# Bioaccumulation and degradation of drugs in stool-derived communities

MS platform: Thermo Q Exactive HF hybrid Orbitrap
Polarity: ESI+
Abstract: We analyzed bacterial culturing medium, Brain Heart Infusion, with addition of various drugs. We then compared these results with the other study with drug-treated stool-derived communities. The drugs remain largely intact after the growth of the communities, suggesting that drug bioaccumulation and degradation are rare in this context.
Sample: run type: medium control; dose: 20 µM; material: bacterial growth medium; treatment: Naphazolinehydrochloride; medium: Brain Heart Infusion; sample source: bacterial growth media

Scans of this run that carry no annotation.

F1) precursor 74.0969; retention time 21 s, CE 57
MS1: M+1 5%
#m/z, Abundance
74.0970, 100

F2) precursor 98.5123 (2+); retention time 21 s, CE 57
#m/z, Abundance
188.6162, 5
143.2632, 5
131.9742, 10
113.9642, 24
96.0098, 9
93.5883, 5
90.9484, 27
87.0044, 26
81.2085, 5
76.6782, 5
75.4185, 5
73.8549, 5
72.9377, 83
57.9354, 14
56.9429, 100
55.9351, 35

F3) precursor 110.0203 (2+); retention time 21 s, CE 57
#m/z, Abundance
133.8248, 5
131.9744, 24
113.9640, 31
98.5124, 6
96.0097, 24
95.2593, 6
90.9480, 12
87.0045, 100
81.0710, 6
74.8442, 5
72.9378, 12
55.3660, 4
53.5550, 5

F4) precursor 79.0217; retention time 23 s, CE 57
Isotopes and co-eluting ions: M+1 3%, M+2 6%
#m/z, Abundance
79.0217, 94
63.9983, 100
62.9905, 4
62.0191, 7
61.0112, 23

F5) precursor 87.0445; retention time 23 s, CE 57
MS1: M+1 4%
#m/z, Abundance
87.0445, 100
72.8831, 1

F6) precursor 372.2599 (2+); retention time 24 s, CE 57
#m/z, Abundance
459.2378, 23
431.2443, 64
413.2349, 18
403.2142, 60
357.2081, 20
341.3063, 19
329.1789, 21
239.0217, 34
164.9847, 100
146.9741, 24
116.9634, 18
109.1015, 23
95.0861, 51
90.9480, 26
85.1017, 41
83.0858, 26
81.0705, 42
72.9377, 43
71.0861, 72
70.9583, 37
67.0546, 25
57.0705, 89

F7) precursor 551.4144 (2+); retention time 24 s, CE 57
#m/z, Abundance
505.2820, 36
487.2734, 23
431.2464, 40
413.2347, 44
385.2034, 24
375.2184, 25
372.2604, 29
357.2090, 43
341.3055, 100
313.2740, 55
267.2688, 37
239.2368, 26
164.9846, 90
146.9739, 35
109.1015, 26
97.1015, 22
95.0860, 57
90.9482, 31
88.9689, 23
85.1017, 34
83.0861, 24
81.0704, 38

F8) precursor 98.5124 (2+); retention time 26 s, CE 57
#m/z, Abundance
158.9697, 7
142.8293, 8
131.9740, 11
118.2140, 8
113.9639, 15
112.7219, 7
90.9482, 16
87.0045, 29
73.3426, 7
72.9377, 79
63.5213, 7
63.4123, 8
63.1802, 8
57.9355, 10
56.9428, 100
55.9662, 7
55.9350, 22
52.9146, 6
51.9453, 7

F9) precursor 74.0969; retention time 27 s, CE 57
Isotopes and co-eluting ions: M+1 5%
#m/z, Abundance
74.0970, 100
57.0704, 1
57.0341, 1
56.0500, 1

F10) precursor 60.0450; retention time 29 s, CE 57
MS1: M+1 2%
#m/z, Abundance
60.0813, 1
60.0450, 100

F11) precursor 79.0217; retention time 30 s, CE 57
#m/z, Abundance
79.0217, 96
63.9983, 100
62.9906, 4
62.0190, 7
61.0112, 23

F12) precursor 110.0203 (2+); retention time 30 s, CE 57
#m/z, Abundance
206.5457, 6
142.3009, 5
131.9743, 7
113.9642, 14
112.0396, 24
96.0100, 8
92.0498, 6
87.0046, 38
82.0657, 100
81.0576, 5
80.0499, 18
72.9375, 5
67.0422, 62
65.0392, 16
55.0548, 15

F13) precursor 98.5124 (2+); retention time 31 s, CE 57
#m/z, Abundance
173.8407, 6
162.8276, 7
131.9749, 9
113.9641, 18
108.9587, 8
90.9482, 41
87.0046, 10
72.9377, 97
70.0657, 26
57.9354, 7
56.9428, 100
56.2960, 6
55.9350, 32
55.0547, 9

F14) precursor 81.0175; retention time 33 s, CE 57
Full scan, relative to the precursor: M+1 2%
#m/z, Abundance
81.0175, 95
65.9941, 100
64.9863, 4
64.0148, 7
63.0070, 24

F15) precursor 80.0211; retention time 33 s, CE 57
#m/z, Abundance
80.0250, 100
80.0211, 24
65.0016, 54
64.9977, 44
63.9983, 65
63.0224, 8
63.0184, 3
62.9905, 2
62.0146, 27
62.0106, 10

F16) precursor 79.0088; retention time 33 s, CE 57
#m/z, Abundance
63.9983, 100
62.9905, 4
62.0190, 7
61.0112, 22

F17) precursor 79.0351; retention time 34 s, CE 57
#m/z, Abundance
63.9983, 100
62.9905, 4
62.0191, 8
61.0112, 23

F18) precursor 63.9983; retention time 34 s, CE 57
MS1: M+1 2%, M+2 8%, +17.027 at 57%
#m/z, Abundance
63.9983, 100
59.9670, 11

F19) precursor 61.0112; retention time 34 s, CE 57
#m/z, Abundance
61.0112, 100
55.5741, 1

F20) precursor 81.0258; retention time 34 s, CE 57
#m/z, Abundance
65.9941, 100
64.9862, 4
64.0148, 7
63.0070, 24

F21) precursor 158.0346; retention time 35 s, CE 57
#m/z, Abundance
140.0531, 4
95.0493, 3
94.0656, 3
80.0250, 63
80.0208, 16
79.0217, 100
65.0016, 8
64.9976, 4
63.9983, 30
62.0188, 2
62.0146, 4
61.0113, 6

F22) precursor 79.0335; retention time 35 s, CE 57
#m/z, Abundance
63.9983, 100
62.9905, 4
62.0190, 7
61.0112, 22

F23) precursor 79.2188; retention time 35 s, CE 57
#m/z, Abundance
63.9983, 100
62.9905, 4
62.0190, 7
61.0112, 23

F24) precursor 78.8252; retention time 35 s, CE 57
#m/z, Abundance
63.9983, 100
62.9905, 4
62.0190, 7
61.0112, 23

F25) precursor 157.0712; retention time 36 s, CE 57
#m/z, Abundance
79.0217, 100
63.9983, 22
61.0113, 6

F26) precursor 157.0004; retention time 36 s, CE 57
#m/z, Abundance
79.0217, 100
63.9983, 21
61.0113, 5

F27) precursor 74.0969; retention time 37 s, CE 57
#m/z, Abundance
74.0969, 100
57.0705, 2
56.0500, 1

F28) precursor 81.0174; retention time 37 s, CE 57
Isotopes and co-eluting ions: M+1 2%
#m/z, Abundance
81.0174, 94
65.9941, 100
64.9862, 4
64.0148, 8
63.0070, 25

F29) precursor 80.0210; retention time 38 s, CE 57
#m/z, Abundance
80.0209, 39
65.0016, 81
64.9977, 67
63.9983, 100
63.0224, 14
63.0184, 4
62.9905, 4
62.0145, 40
62.0106, 15

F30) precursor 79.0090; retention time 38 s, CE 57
#m/z, Abundance
63.9983, 100
62.9905, 4
62.0190, 8
61.0112, 22

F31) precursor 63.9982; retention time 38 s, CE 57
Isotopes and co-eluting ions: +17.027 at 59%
#m/z, Abundance
63.9983, 100
61.1203, 2
59.9670, 6

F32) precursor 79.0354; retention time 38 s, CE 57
#m/z, Abundance
63.9983, 100
62.9905, 4
62.0190, 7
61.0112, 22

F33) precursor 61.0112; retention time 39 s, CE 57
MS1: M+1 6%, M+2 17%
#m/z, Abundance
61.0112, 100
56.1924, 1

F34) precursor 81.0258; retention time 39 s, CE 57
#m/z, Abundance
65.9941, 100
64.9862, 4
64.0148, 7
63.0070, 24

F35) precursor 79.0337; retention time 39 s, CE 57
#m/z, Abundance
63.9983, 100
62.9905, 4
62.0190, 7
61.0112, 24

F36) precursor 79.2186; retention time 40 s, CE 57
#m/z, Abundance
63.9983, 100
62.9905, 4
62.0191, 7
61.0112, 22

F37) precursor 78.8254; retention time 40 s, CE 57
#m/z, Abundance
63.9983, 100
62.9905, 4
62.0190, 7
61.0112, 23

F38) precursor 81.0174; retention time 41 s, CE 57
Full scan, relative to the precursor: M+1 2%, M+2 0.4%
#m/z, Abundance
81.0175, 96
65.9941, 100
64.9863, 4
64.0149, 7
63.0070, 25

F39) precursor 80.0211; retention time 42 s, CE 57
#m/z, Abundance
80.0210, 40
65.0017, 85
64.9977, 69
63.9983, 100
63.0224, 13
63.0185, 5
62.9905, 4
62.0146, 46
62.0106, 16

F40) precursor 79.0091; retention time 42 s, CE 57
#m/z, Abundance
63.9983, 100
62.9905, 4
62.0190, 7
61.0112, 22

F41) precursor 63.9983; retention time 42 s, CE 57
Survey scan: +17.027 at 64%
#m/z, Abundance
63.9983, 100
59.9670, 9
59.8938, 2

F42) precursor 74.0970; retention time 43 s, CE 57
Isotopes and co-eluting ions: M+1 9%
#m/z, Abundance
74.0970, 100
57.0705, 2
56.0502, 2

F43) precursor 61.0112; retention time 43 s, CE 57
#m/z, Abundance
61.0112, 100
52.8389, 1

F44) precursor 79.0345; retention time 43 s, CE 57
#m/z, Abundance
63.9983, 100
62.9905, 4
62.0190, 7
61.0112, 23

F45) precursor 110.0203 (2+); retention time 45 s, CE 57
#m/z, Abundance
217.7651, 6
160.2122, 5
131.9738, 22
113.9637, 25
112.0390, 12
100.0809, 100
98.5112, 5
96.0095, 15
95.7744, 5
92.0496, 8
87.0044, 79
86.0656, 7
82.0704, 16
82.0653, 36
80.1287, 6
80.0497, 10
72.9374, 13
67.0422, 28
65.8425, 5
65.0390, 12
58.0705, 44
54.3568, 5

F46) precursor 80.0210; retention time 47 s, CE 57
#m/z, Abundance
80.0250, 100
80.0210, 26
65.0016, 53
64.9977, 43
63.9983, 65
63.0224, 8
63.0184, 3
62.9905, 3
62.0145, 26
62.0106, 10

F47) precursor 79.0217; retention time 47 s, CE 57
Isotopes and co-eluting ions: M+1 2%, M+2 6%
#m/z, Abundance
79.0217, 92
63.9983, 100
62.9905, 4
62.0190, 7
61.0112, 21

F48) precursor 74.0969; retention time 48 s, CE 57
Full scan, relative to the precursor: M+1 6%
#m/z, Abundance
74.0969, 100
57.0704, 2
56.0500, 1

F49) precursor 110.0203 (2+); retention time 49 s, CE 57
#m/z, Abundance
211.4591, 3
151.9660, 3
131.9746, 10
119.7753, 3
118.4499, 4
113.9638, 17
100.0809, 100
98.5123, 3
96.0097, 7
87.0044, 47
82.0706, 15
82.0658, 7
77.9993, 3
72.9378, 5
67.0422, 5
65.0391, 4
58.0706, 38
52.0298, 4
51.0237, 6

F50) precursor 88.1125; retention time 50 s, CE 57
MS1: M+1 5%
#m/z, Abundance
88.1124, 100
71.0496, 9
70.0778, 2
70.0656, 10
60.0814, 5

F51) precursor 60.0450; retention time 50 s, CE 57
#m/z, Abundance
60.0812, 2
60.0450, 100

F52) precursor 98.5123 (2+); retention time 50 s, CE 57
#m/z, Abundance
179.7984, 8
156.3684, 7
131.9748, 12
124.4231, 7
113.9639, 13
94.7047, 7
90.9480, 34
87.0045, 17
82.0292, 13
72.9377, 77
71.0612, 10
70.0657, 10
57.0454, 17
56.9428, 68
56.0500, 100
55.9350, 27

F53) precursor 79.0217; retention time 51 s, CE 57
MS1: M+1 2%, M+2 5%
#m/z, Abundance
79.0217, 93
63.9983, 100
62.9905, 4
62.0191, 7
61.0112, 22

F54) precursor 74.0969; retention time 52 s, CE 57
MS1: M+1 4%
#m/z, Abundance
74.0969, 100
57.0704, 1
56.0500, 1

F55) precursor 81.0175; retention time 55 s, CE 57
#m/z, Abundance
81.0175, 99
65.9941, 100
64.9863, 4
64.0148, 7
63.0070, 24

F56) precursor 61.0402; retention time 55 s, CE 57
#m/z, Abundance
61.0402, 100
61.0113, 5

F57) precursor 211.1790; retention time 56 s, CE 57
#m/z, Abundance
141.0699, 100
115.0545, 35

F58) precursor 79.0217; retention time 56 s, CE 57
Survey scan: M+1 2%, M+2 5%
#m/z, Abundance
79.0217, 92
63.9983, 100
62.9905, 4
62.0191, 7
61.0112, 24

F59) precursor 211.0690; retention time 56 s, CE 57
#m/z, Abundance
141.0699, 100
115.0545, 35

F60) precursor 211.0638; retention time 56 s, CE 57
#m/z, Abundance
141.0699, 100
115.0545, 37

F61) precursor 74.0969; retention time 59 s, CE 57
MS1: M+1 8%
#m/z, Abundance
74.0970, 100
60.0370, 1
57.0705, 2
56.0502, 1

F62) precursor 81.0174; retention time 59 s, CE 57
#m/z, Abundance
81.0175, 96
65.9941, 100
64.9864, 4
64.0149, 7
63.0070, 23

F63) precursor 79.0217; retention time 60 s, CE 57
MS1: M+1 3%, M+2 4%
#m/z, Abundance
79.0217, 94
63.9983, 100
62.9905, 4
62.0190, 7
61.0112, 23
